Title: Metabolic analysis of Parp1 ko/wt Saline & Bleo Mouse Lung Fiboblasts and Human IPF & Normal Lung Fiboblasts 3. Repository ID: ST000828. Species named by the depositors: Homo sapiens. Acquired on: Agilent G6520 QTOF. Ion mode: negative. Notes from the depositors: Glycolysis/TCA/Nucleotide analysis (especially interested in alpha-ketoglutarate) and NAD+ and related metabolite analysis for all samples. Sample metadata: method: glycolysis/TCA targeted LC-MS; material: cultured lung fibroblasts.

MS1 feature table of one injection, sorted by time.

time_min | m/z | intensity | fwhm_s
7.53 | 860.544 | 1.5e3 | 32
7.53 | 703.446 | 1.2e3 | 25
7.53 | 858.525 | 9.7e2 | 27
7.53 | 490.292 | 7.6e2 | 31
7.54 | 233.119 | 2.3e3 | 47
7.56 | 121.030 | 1.2e3 | 13
7.56 | 317.208 | 8.9e2 | 36
7.56 | 269.247 | 8.9e2 | 20
7.56 | 850.556 | 8.7e2 | 33
7.56 | 856.511 | 8.3e2 | 31
7.56 | 854.496 | 7.3e2 | 27
7.58 | 159.102 | 1.6e3 | 22
7.58 | 335.218 | 9.2e2 | 62
7.58 | 199.169 | 9.1e2 | 60
7.59 | 189.127 | 1.5e3 | 30
7.59 | 999.017 | 8.7e2 | 43
7.61 | 239.062 | 1.4e3 | 23
7.61 | 279.230 | 8.1e2 | 33
7.63 | 271.204 | 1.6e3 | 10
7.63 | 176.988 | 1.1e3 | 69
7.63 | 237.092 | 1.0e3 | 11
7.64 | 165.043 | 1.1e3 | 49
7.64 | 313.078 | 9.2e2 | 15
7.66 | 223.025 | 1.5e3 | 46
7.66 | 213.112 | 8.4e2 | 9
7.66 | 385.181 | 7.4e2 | 11
7.68 | 174.990 | 9.3e2 | 35
7.69 | 824.551 | 1.4e3 | 6
7.69 | 357.928 | 7.0e2 | 20
7.74 | 349.201 | 2.5e3 | 33
7.74 | 171.136 | 2.3e3 | 114
7.74 | 313.075 | 8.8e2 | 11
7.76 | 868.601 | 1.1e3 | 36
7.78 | 866.588 | 2.4e3 | 39
7.78 | 177.040 | 8.1e2 | 48
7.78 | 209.068 | 7.1e2 | 34
7.79 | 747.504 | 1.0e3 | 22
7.79 | 825.550 | 9.7e2 | 29
7.79 | 183.010 | 7.6e2 | 32
7.79 | 498.288 | 7.2e2 | 11
7.81 | 208.071 | 1.3e3 | 91
7.81 | 830.494 | 8.8e2 | 14
7.81 | 149.987 | 7.9e2 | 31
7.83 | 844.602 | 1.9e3 | 28
7.83 | 233.121 | 9.3e2 | 9
7.83 | 794.533 | 9.0e2 | 22
7.83 | 179.054 | 8.3e2 | 14
7.83 | 334.206 | 8.2e2 | 6
7.84 | 822.532 | 1.6e3 | 23
7.84 | 821.519 | 7.7e2 | 25
7.84 | 858.536 | 7.0e2 | 12
7.86 | 354.234 | 1.5e3 | 41
7.88 | 824.543 | 1.8e3 | 43
7.88 | 723.495 | 1.0e3 | 24
7.88 | 845.611 | 9.3e2 | 21
7.89 | 389.204 | 2.1e3 | 10
7.89 | 820.515 | 1.4e3 | 17
7.89 | 870.617 | 1.0e3 | 30
7.89 | 826.555 | 8.8e2 | 20
7.91 | 239.064 | 9.9e2 | 10
7.91 | 869.606 | 6.9e2 | 26
7.93 | 796.519 | 1.9e3 | 16
7.93 | 116.972 | 1.3e3 | 14
7.93 | 420.229 | 7.8e2 | 18
7.93 | 225.077 | 7.3e2 | 8
7.94 | 305.023 | 8.7e2 | 21
7.96 | 199.168 | 8.6e2 | 11
7.98 | 179.057 | 8.5e2 | 10
7.98 | 385.248 | 8.1e2 | 9
7.98 | 139.984 | 7.5e2 | 21
8.01 | 261.056 | 1.6e3 | 31
8.01 | 724.495 | 8.2e2 | 21
8.01 | 1036.065 | 7.6e2 | 48
8.03 | 421.216 | 1.5e3 | 16
8.03 | 271.085 | 1.1e3 | 37
8.03 | 800.542 | 8.8e2 | 19
8.04 | 798.529 | 9.3e2 | 28
8.04 | 796.022 | 8.8e2 | 46
8.04 | 803.561 | 8.2e2 | 17
8.04 | 149.059 | 8.0e2 | 16
8.06 | 223.023 | 1.3e3 | 11
8.06 | 792.551 | 1.1e3 | 27
8.06 | 161.045 | 7.2e2 | 27
8.08 | 845.603 | 7.0e2 | 15
8.09 | 389.201 | 8.1e2 | 6
8.09 | 780.481 | 8.0e2 | 24
8.09 | 798.520 | 7.9e2 | 10
8.09 | 220.117 | 7.7e2 | 28
8.11 | 775.532 | 1.6e3 | 19
8.13 | 172.957 | 2.0e3 | 90
8.13 | 172.099 | 1.7e3 | 24
8.13 | 239.065 | 1.3e3 | 10
8.13 | 848.539 | 9.7e2 | 59
8.14 | 785.515 | 3.0e3 | 19
8.14 | 421.218 | 1.5e3 | 23
8.14 | 420.223 | 1.2e3 | 29
8.14 | 772.520 | 8.9e2 | 20
8.14 | 850.553 | 7.8e2 | 37
8.14 | 746.520 | 7.7e2 | 7
8.16 | 774.528 | 3.0e3 | 21
8.16 | 154.946 | 1.1e3 | 46
8.16 | 701.505 | 8.6e2 | 26
8.16 | 303.231 | 8.6e2 | 30
8.16 | 174.991 | 7.3e2 | 8
8.19 | 763.526 | 2.0e3 | 29
8.19 | 239.061 | 1.4e3 | 24
8.19 | 235.179 | 1.3e3 | 34
8.21 | 208.071 | 1.3e3 | 33
8.21 | 149.055 | 7.8e2 | 17
8.23 | 176.045 | 1.5e3 | 29
8.23 | 746.506 | 9.5e2 | 30
8.23 | 744.515 | 8.3e2 | 23
8.26 | 131.071 | 1.7e3 | 26
8.26 | 381.252 | 1.3e3 | 27
8.26 | 165.042 | 1.2e3 | 30
8.26 | 764.530 | 6.9e2 | 26
8.28 | 183.005 | 8.5e2 | 30
8.28 | 116.071 | 7.8e2 | 30
8.29 | 1176.235 | 1.2e3 | 39
8.29 | 715.971 | 9.6e2 | 33
8.29 | 357.932 | 9.4e2 | 64
8.29 | 982.310 | 6.9e2 | 12
8.31 | 826.545 | 9.6e2 | 17
8.31 | 161.046 | 8.9e2 | 21
8.33 | 464.162 | 7.5e2 | 14
8.34 | 313.077 | 8.8e2 | 39
8.34 | 389.201 | 8.0e2 | 9
8.34 | 305.247 | 7.3e2 | 59
8.36 | 269.246 | 9.2e2 | 6
8.36 | 560.151 | 8.2e2 | 16
8.38 | 227.200 | 2.0e3 | 130
8.38 | 157.086 | 9.0e2 | 4
8.39 | 223.025 | 1.5e3 | 27
8.39 | 279.232 | 8.0e2 | 38
8.41 | 121.032 | 1.2e3 | 68
8.41 | 143.070 | 7.8e2 | 4
8.41 | 189.114 | 7.4e2 | 10
8.41 | 174.990 | 6.9e2 | 20
8.43 | 151.045 | 1.0e3 | 12
8.44 | 978.976 | 8.7e2 | 73
8.46 | 176.991 | 7.3e2 | 6
8.46 | 365.048 | 7.1e2 | 29
8.49 | 557.134 | 1.9e3 | 24
8.49 | 269.242 | 9.6e2 | 18
8.49 | 157.085 | 7.7e2 | 4
8.49 | 179.054 | 7.6e2 | 31
8.51 | 325.030 | 2.9e3 | 25
8.51 | 524.174 | 1.2e3 | 32
8.51 | 775.533 | 1.1e3 | 36
8.51 | 199.168 | 9.1e2 | 43
8.53 | 771.240 | 1.8e3 | 28
8.53 | 574.111 | 8.8e2 | 24
8.53 | 419.221 | 8.6e2 | 14
8.53 | 115.039 | 6.9e2 | 13
8.54 | 406.149 | 2.0e3 | 31
8.54 | 303.223 | 1.0e3 | 9
8.54 | 176.988 | 8.4e2 | 35
8.56 | 184.098 | 1.2e3 | 30
8.56 | 542.137 | 9.7e2 | 38
8.56 | 638.251 | 9.6e2 | 24
8.58 | 343.002 | 1.1e3 | 28
8.58 | 941.002 | 8.9e2 | 57
8.59 | 341.003 | 2.4e3 | 30
8.59 | 192.066 | 2.3e3 | 25
8.59 | 253.215 | 1.5e3 | 7
8.59 | 327.029 | 1.3e3 | 17
8.59 | 408.149 | 7.8e2 | 17
8.59 | 161.044 | 7.1e2 | 14
8.61 | 540.140 | 1.9e3 | 49
8.61 | 706.465 | 1.1e3 | 23
8.61 | 462.174 | 1.0e3 | 31
8.61 | 442.121 | 9.6e2 | 20
8.61 | 631.065 | 7.4e2 | 27
8.61 | 826.525 | 7.1e2 | 11
8.63 | 802.559 | 2.6e3 | 33
8.63 | 369.226 | 2.2e3 | 36
8.63 | 268.224 | 1.0e3 | 20
8.64 | 354.235 | 1.7e3 | 21
8.64 | 188.105 | 1.0e3 | 27
8.64 | 163.039 | 9.5e2 | 30
8.64 | 407.199 | 8.6e2 | 11
8.64 | 485.121 | 7.6e2 | 56
8.66 | 136.033 | 2.4e3 | 34
8.66 | 279.231 | 8.3e2 | 32
8.66 | 188.101 | 7.6e2 | 22
8.68 | 249.032 | 2.1e3 | 15
8.68 | 405.204 | 1.4e3 | 27
8.68 | 299.002 | 8.5e2 | 55
8.68 | 747.511 | 7.9e2 | 30
8.69 | 261.058 | 1.8e3 | 57
8.69 | 74.025 | 1.5e3 | 19
8.69 | 380.059 | 7.2e2 | 10
8.71 | 177.041 | 1.2e3 | 53
8.71 | 371.242 | 7.5e2 | 17
8.73 | 325.025 | 2.3e3 | 6
8.73 | 159.075 | 1.1e3 | 4
8.74 | 390.208 | 1.7e3 | 15
8.74 | 430.042 | 1.5e3 | 10
8.74 | 495.185 | 7.9e2 | 9
8.74 | 311.166 | 7.0e2 | 39
8.76 | 414.068 | 1.4e3 | 11
8.76 | 407.204 | 8.6e2 | 12
8.76 | 157.085 | 7.2e2 | 10
8.78 | 1062.017 | 9.5e2 | 99
8.78 | 844.609 | 8.8e2 | 26
8.78 | 204.067 | 8.2e2 | 16
8.78 | 182.010 | 7.3e2 | 16
8.78 | 252.156 | 7.0e2 | 8
8.79 | 286.096 | 1.0e3 | 23
8.79 | 292.069 | 8.2e2 | 5
8.79 | 339.028 | 7.9e2 | 11
8.79 | 305.248 | 7.7e2 | 23
8.79 | 181.965 | 7.4e2 | 15
8.81 | 578.192 | 1.1e3 | 17
8.81 | 158.082 | 1.0e3 | 36
8.81 | 331.125 | 9.4e2 | 20
8.81 | 391.275 | 7.7e2 | 14
8.83 | 172.099 | 8.2e2 | 26
8.83 | 885.547 | 7.9e2 | 25
8.84 | 408.146 | 9.5e2 | 17
8.84 | 269.242 | 8.2e2 | 16
8.86 | 352.120 | 2.4e3 | 20
8.86 | 300.112 | 7.5e2 | 20
8.88 | 272.999 | 8.7e2 | 23
8.89 | 602.149 | 2.4e3 | 23
8.89 | 381.108 | 2.0e3 | 22
8.89 | 288.974 | 1.3e3 | 11
8.89 | 394.087 | 1.2e3 | 19
8.89 | 727.163 | 9.5e2 | 43
8.89 | 1176.230 | 8.5e2 | 54
8.89 | 357.932 | 7.2e2 | 11
8.91 | 347.000 | 2.6e3 | 16
8.91 | 1007.996 | 9.4e2 | 17
8.91 | 113.021 | 7.3e2 | 24
8.91 | 1102.208 | 7.1e2 | 40
8.93 | 117.055 | 2.1e3 | 31
8.94 | 348.996 | 2.3e3 | 14
8.96 | 842.591 | 1.1e3 | 19
8.96 | 995.025 | 9.9e2 | 22
8.96 | 171.102 | 9.8e2 | 11
8.96 | 897.055 | 7.5e2 | 14
8.96 | 631.156 | 7.2e2 | 19
8.99 | 789.029 | 1.3e3 | 45
8.99 | 977.192 | 9.7e2 | 41
8.99 | 852.177 | 8.6e2 | 44
8.99 | 753.184 | 8.3e2 | 22
8.99 | 874.597 | 8.3e2 | 8
9.03 | 914.046 | 1.2e3 | 39
9.03 | 176.043 | 9.3e2 | 10
9.03 | 1176.225 | 8.7e2 | 7
9.03 | 299.003 | 7.2e2 | 10
9.04 | 171.139 | 1.3e3 | 8
9.06 | 127.006 | 2.5e3 | 29
9.06 | 879.090 | 1.2e3 | 22
9.06 | 116.072 | 9.1e2 | 24
9.06 | 1064.625 | 8.5e2 | 6
9.08 | 1042.040 | 1.5e3 | 87
9.08 | 1003.208 | 1.2e3 | 16
9.09 | 375.042 | 1.0e3 | 13
9.09 | 540.143 | 7.2e2 | 9
9.11 | 896.046 | 2.9e3 | 28
9.11 | 875.587 | 8.5e2 | 23
9.13 | 1198.619 | 7.4e2 | 27
9.14 | 1021.089 | 1.5e3 | 37
9.14 | 627.063 | 1.3e3 | 19
9.16 | 1002.109 | 2.6e3 | 25
9.16 | 936.597 | 1.5e3 | 21
9.16 | 999.606 | 7.0e2 | 23
9.18 | 753.074 | 2.6e3 | 27
9.19 | 937.598 | 1.6e3 | 20
9.19 | 252.021 | 1.0e3 | 13
9.19 | 938.097 | 8.4e2 | 19
9.21 | 503.043 | 1.8e3 | 20
9.21 | 171.101 | 1.0e3 | 17
9.23 | 628.060 | 1.1e3 | 29
9.23 | 1008.004 | 7.5e2 | 7
9.24 | 1189.623 | 1.8e3 | 22
9.28 | 1144.097 | 8.0e2 | 30
9.28 | 183.003 | 6.9e2 | 9
9.29 | 627.060 | 1.3e3 | 9
9.29 | 1162.083 | 1.0e3 | 35
9.31 | 494.240 | 2.6e3 | 20
9.31 | 1146.105 | 1.1e3 | 33
9.31 | 1039.060 | 7.4e2 | 35
9.33 | 1197.617 | 9.1e2 | 16
9.33 | 223.022 | 8.4e2 | 20
9.34 | 503.042 | 1.3e3 | 7
9.34 | 470.104 | 9.2e2 | 12
9.36 | 495.245 | 7.7e2 | 20
9.38 | 912.049 | 2.5e3 | 39
9.38 | 121.030 | 2.1e3 | 36
9.38 | 1037.065 | 1.4e3 | 38
9.38 | 1023.086 | 7.9e2 | 36
9.39 | 896.054 | 3.0e3 | 14
9.39 | 771.060 | 2.4e3 | 42
9.39 | 168.014 | 8.5e2 | 23
9.41 | 521.031 | 2.9e3 | 52
9.41 | 898.071 | 9.9e2 | 42
9.43 | 787.034 | 2.4e3 | 44
9.43 | 646.047 | 9.8e2 | 46
9.43 | 174.992 | 7.8e2 | 14
9.44 | 539.002 | 1.1e3 | 22
9.44 | 802.561 | 7.5e2 | 32
9.46 | 662.019 | 1.1e3 | 47
9.46 | 523.028 | 9.4e2 | 19
9.46 | 268.075 | 9.2e2 | 41
9.46 | 222.133 | 7.7e2 | 42
9.48 | 299.101 | 1.3e3 | 32
9.48 | 791.227 | 8.3e2 | 10
9.48 | 223.025 | 7.7e2 | 6
9.49 | 152.002 | 2.6e3 | 20
9.49 | 273.000 | 1.0e3 | 11
9.51 | 299.003 | 9.0e2 | 28
9.51 | 558.987 | 8.5e2 | 20
9.53 | 1031.014 | 1.1e3 | 74
9.54 | 288.974 | 1.4e3 | 30
9.54 | 647.156 | 1.0e3 | 24
9.54 | 269.246 | 8.3e2 | 25
9.56 | 405.203 | 2.1e3 | 35
9.58 | 370.230 | 2.1e3 | 34
9.59 | 178.044 | 2.7e3 | 10
9.59 | 790.226 | 2.1e3 | 51
9.63 | 284.267 | 1.6e3 | 123
9.63 | 167.029 | 7.5e2 | 8
9.64 | 116.972 | 1.2e3 | 40
9.64 | 1008.004 | 9.8e2 | 48
9.64 | 273.002 | 8.0e2 | 9
9.66 | 223.021 | 8.6e2 | 21
9.66 | 196.029 | 7.9e2 | 26
9.68 | 74.025 | 2.3e3 | 24
9.68 | 176.044 | 1.4e3 | 78
9.68 | 407.200 | 9.8e2 | 26
9.68 | 189.087 | 7.6e2 | 16
9.69 | 471.104 | 9.5e2 | 25
9.71 | 183.013 | 7.4e2 | 10
9.71 | 187.102 | 7.3e2 | 7
9.73 | 175.085 | 2.5e3 | 13
9.73 | 253.216 | 1.2e3 | 54
9.73 | 181.964 | 1.1e3 | 8
9.74 | 143.107 | 1.4e3 | 41
9.74 | 218.994 | 1.0e3 | 7
9.74 | 305.026 | 8.4e2 | 37
9.74 | 693.967 | 7.7e2 | 8
9.74 | 298.999 | 7.1e2 | 7
9.76 | 271.083 | 7.1e2 | 7
9.78 | 167.040 | 7.8e2 | 20
9.79 | 308.031 | 1.8e3 | 27
9.79 | 1176.235 | 8.5e2 | 34
9.79 | 897.018 | 7.4e2 | 32
9.81 | 292.061 | 2.3e3 | 35
9.83 | 193.053 | 1.5e3 | 51
9.83 | 205.019 | 9.1e2 | 15
9.83 | 242.077 | 7.4e2 | 9
9.84 | 728.989 | 1.1e3 | 10
9.86 | 313.113 | 2.3e3 | 22
9.86 | 329.087 | 2.0e3 | 20
9.86 | 178.049 | 8.3e2 | 7
9.88 | 109.040 | 2.4e3 | 31
9.88 | 352.117 | 1.1e3 | 7
9.89 | 227.067 | 1.1e3 | 26
9.89 | 490.148 | 8.8e2 | 26
9.91 | 218.993 | 1.6e3 | 16
9.91 | 183.011 | 8.9e2 | 19
9.93 | 171.137 | 1.4e3 | 89
9.93 | 220.992 | 1.1e3 | 12
9.93 | 844.605 | 8.8e2 | 40
9.93 | 395.098 | 7.3e2 | 29
9.94 | 129.090 | 1.1e3 | 62
9.94 | 208.069 | 7.2e2 | 21
9.96 | 172.957 | 1.2e3 | 45
9.96 | 223.021 | 1.1e3 | 10
9.96 | 208.074 | 9.3e2 | 11
9.98 | 842.584 | 7.2e2 | 28
10.01 | 174.990 | 7.3e2 | 23
10.04 | 203.020 | 3.0e3 | 32
10.04 | 171.101 | 1.2e3 | 40
10.06 | 178.018 | 1.2e3 | 26
10.08 | 299.000 | 8.3e2 | 15
10.09 | 218.995 | 1.8e3 | 23
10.09 | 366.137 | 9.2e2 | 26
10.09 | 471.105 | 9.0e2 | 16
10.09 | 129.037 | 7.6e2 | 11
10.11 | 181.965 | 1.6e3 | 53
10.13 | 135.894 | 1.4e3 | 86
10.13 | 325.107 | 8.8e2 | 16
10.13 | 132.900 | 8.1e2 | 29
10.14 | 299.004 | 1.1e3 | 40
10.14 | 205.019 | 7.5e2 | 10
10.14 | 401.110 | 6.9e2 | 29
10.16 | 116.070 | 8.4e2 | 8
10.19 | 967.998 | 1.4e3 | 50
10.19 | 135.031 | 1.1e3 | 18
10.23 | 178.019 | 1.0e3 | 12
10.23 | 176.046 | 9.0e2 | 7
10.26 | 195.036 | 9.2e2 | 9
10.26 | 305.034 | 8.1e2 | 17
10.26 | 130.089 | 7.1e2 | 9
10.28 | 297.098 | 1.2e3 | 11
10.28 | 174.993 | 7.1e2 | 14
10.29 | 143.107 | 9.6e2 | 30
